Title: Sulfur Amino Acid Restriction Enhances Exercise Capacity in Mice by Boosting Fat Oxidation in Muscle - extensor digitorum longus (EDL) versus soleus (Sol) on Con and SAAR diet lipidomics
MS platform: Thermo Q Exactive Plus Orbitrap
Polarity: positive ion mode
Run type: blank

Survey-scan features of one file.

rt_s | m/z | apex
402 | 578.389 | 7.9e4
402 | 489.325 | 7.7e4
402 | 591.393 | 7.5e4
402 | 517.356 | 7.1e4
402 | 255.231 | 6.5e4
402 | 890.546 | 6.4e4
402 | 579.357 | 6.1e4
402 | 732.415 | 5.3e4
403 | 530.368 | 1.5e5
403 | 678.405 | 1.3e5
403 | 660.488 | 1.2e5
403 | 498.342 | 9.2e4
403 | 372.274 | 8.6e4
403 | 694.400 | 8.2e4
403 | 628.405 | 7.6e4
403 | 325.237 | 6.7e4
403 | 279.093 | 6.7e4
404 | 806.415 | 1.9e5
404 | 618.384 | 1.6e5
404 | 711.282 | 1.5e5
404 | 456.331 | 1.3e5
404 | 254.211 | 1.1e5
404 | 662.374 | 1.0e5
404 | 674.410 | 9.4e4
404 | 788.405 | 9.0e4
404 | 644.399 | 8.9e4
404 | 388.322 | 8.8e4
404 | 618.420 | 8.5e4
404 | 688.425 | 8.5e4
404 | 621.417 | 8.1e4
404 | 747.353 | 7.9e4
404 | 776.405 | 7.9e4
404 | 606.420 | 6.2e4
404 | 468.331 | 6.1e4
404 | 640.353 | 5.7e4
406 | 734.358 | 1.5e5
406 | 662.410 | 1.5e5
406 | 377.195 | 1.5e5
406 | 734.431 | 1.1e5
406 | 778.457 | 8.8e4
406 | 658.415 | 8.1e4
406 | 638.374 | 7.5e4
406 | 750.426 | 7.5e4
406 | 325.284 | 7.3e4
406 | 376.268 | 6.7e4
406 | 794.452 | 5.8e4
406 | 702.405 | 5.7e4
406 | 760.446 | 5.7e4
406 | 766.457 | 5.4e4
406 | 576.410 | 5.1e4
407 | 574.358 | 2.0e5
407 | 560.379 | 1.7e5
407 | 532.311 | 1.6e5
407 | 518.347 | 1.6e5
407 | 430.316 | 1.4e5
407 | 592.332 | 1.4e5
407 | 358.294 | 1.1e5
407 | 458.274 | 1.1e5
407 | 692.421 | 1.0e5
407 | 320.206 | 1.0e5
407 | 706.400 | 9.7e4
407 | 386.325 | 9.4e4
407 | 412.341 | 9.1e4
407 | 660.431 | 8.7e4
407 | 600.410 | 8.7e4
407 | 632.363 | 8.7e4
407 | 680.421 | 8.7e4
407 | 736.447 | 7.8e4
407 | 718.436 | 7.7e4
407 | 446.253 | 7.5e4
407 | 720.452 | 7.3e4
407 | 752.441 | 7.0e4
407 | 702.441 | 6.9e4
407 | 634.306 | 6.5e4
407 | 780.436 | 6.4e4
407 | 404.300 | 6.2e4
407 | 512.321 | 6.1e4
407 | 646.472 | 6.1e4
407 | 724.411 | 5.8e4
409 | 732.509 | 1.7e5
409 | 285.290 | 1.4e5
409 | 313.236 | 1.4e5
409 | 594.348 | 1.3e5
409 | 574.394 | 1.3e5
409 | 423.177 | 1.0e5
409 | 614.389 | 8.6e4
409 | 512.358 | 7.7e4
409 | 562.394 | 7.4e4
409 | 592.405 | 7.3e4
409 | 672.431 | 6.9e4
409 | 256.263 | 6.6e4
409 | 574.322 | 6.3e4
409 | 330.263 | 5.9e4
409 | 686.410 | 5.4e4
409 | 473.329 | 5.2e4
410 | 646.415 | 1.3e5
410 | 704.420 | 1.1e5
410 | 586.394 | 9.7e4
410 | 744.451 | 8.8e4
410 | 692.385 | 7.2e4
410 | 283.190 | 6.7e4
410 | 594.384 | 6.5e4
410 | 693.438 | 6.4e4
410 | 776.478 | 5.0e4
412 | 402.248 | 1.9e5
412 | 622.379 | 1.6e5
412 | 542.389 | 1.5e5
412 | 340.356 | 1.5e5
412 | 572.379 | 1.4e5
412 | 346.309 | 1.0e5
412 | 676.426 | 1.0e5
412 | 748.447 | 8.5e4
412 | 329.004 | 8.5e4
412 | 327.007 | 8.4e4
412 | 656.399 | 8.3e4
412 | 677.512 | 7.1e4
412 | 505.320 | 6.9e4
412 | 281.211 | 6.9e4
412 | 499.251 | 6.8e4
412 | 556.347 | 6.7e4
412 | 462.342 | 5.9e4
412 | 822.483 | 5.8e4
412 | 432.279 | 5.7e4
412 | 348.237 | 5.7e4
412 | 716.420 | 5.1e4
413 | 267.195 | 2.0e5
413 | 486.342 | 1.6e5
413 | 602.389 | 1.3e5
413 | 514.373 | 1.2e5
413 | 331.299 | 1.1e5
413 | 265.216 | 1.1e5
413 | 700.425 | 1.0e5
413 | 738.426 | 8.8e4
413 | 551.326 | 8.2e4
413 | 788.477 | 8.1e4
413 | 607.388 | 7.4e4
413 | 271.274 | 7.1e4
413 | 426.321 | 6.6e4
413 | 432.331 | 6.6e4
413 | 402.320 | 6.5e4
413 | 584.379 | 6.4e4
413 | 780.473 | 5.8e4
415 | 518.368 | 1.1e5
415 | 722.431 | 1.0e5
415 | 558.400 | 9.6e4
415 | 632.457 | 9.6e4
415 | 764.442 | 9.1e4
415 | 680.384 | 8.9e4
415 | 276.195 | 8.0e4
415 | 683.317 | 7.7e4
415 | 628.462 | 7.6e4
415 | 676.484 | 7.2e4
415 | 266.084 | 7.1e4
415 | 614.410 | 6.6e4
415 | 662.446 | 6.5e4
415 | 598.394 | 6.5e4
416 | 288.445 | 1.5e5
416 | 640.462 | 1.5e5
416 | 269.174 | 1.4e5
416 | 500.358 | 1.4e5
416 | 479.283 | 1.1e5
416 | 718.530 | 8.7e4
416 | 252.229 | 8.1e4
416 | 477.325 | 6.6e4
416 | 704.457 | 6.4e4
416 | 263.200 | 6.4e4
416 | 323.221 | 6.0e4
416 | 750.462 | 5.6e4
418 | 301.284 | 1.1e5
418 | 528.389 | 9.5e4
418 | 732.452 | 6.5e4
418 | 792.473 | 6.5e4
418 | 526.373 | 6.5e4
418 | 612.373 | 6.3e4
419 | 459.487 | 1.1e5
419 | 690.441 | 9.6e4
419 | 588.431 | 9.4e4
419 | 382.294 | 6.9e4
419 | 544.405 | 6.8e4
420 | 311.185 | 1.5e5
420 | 474.342 | 1.5e5
420 | 272.258 | 1.3e5
420 | 420.237 | 1.0e5
420 | 483.234 | 9.2e4
420 | 542.425 | 9.1e4
420 | 398.289 | 7.6e4
420 | 903.604 | 7.2e4
420 | 656.436 | 6.4e4
422 | 353.078 | 1.4e5
422 | 412.320 | 1.2e5
422 | 644.457 | 1.1e5
422 | 315.122 | 1.0e5
422 | 277.216 | 9.2e4
422 | 293.174 | 7.7e4
422 | 440.336 | 6.0e4
423 | 608.327 | 1.5e5
423 | 263.164 | 1.3e5
423 | 320.206 | 8.9e4
423 | 383.278 | 7.9e4
423 | 374.289 | 5.6e4
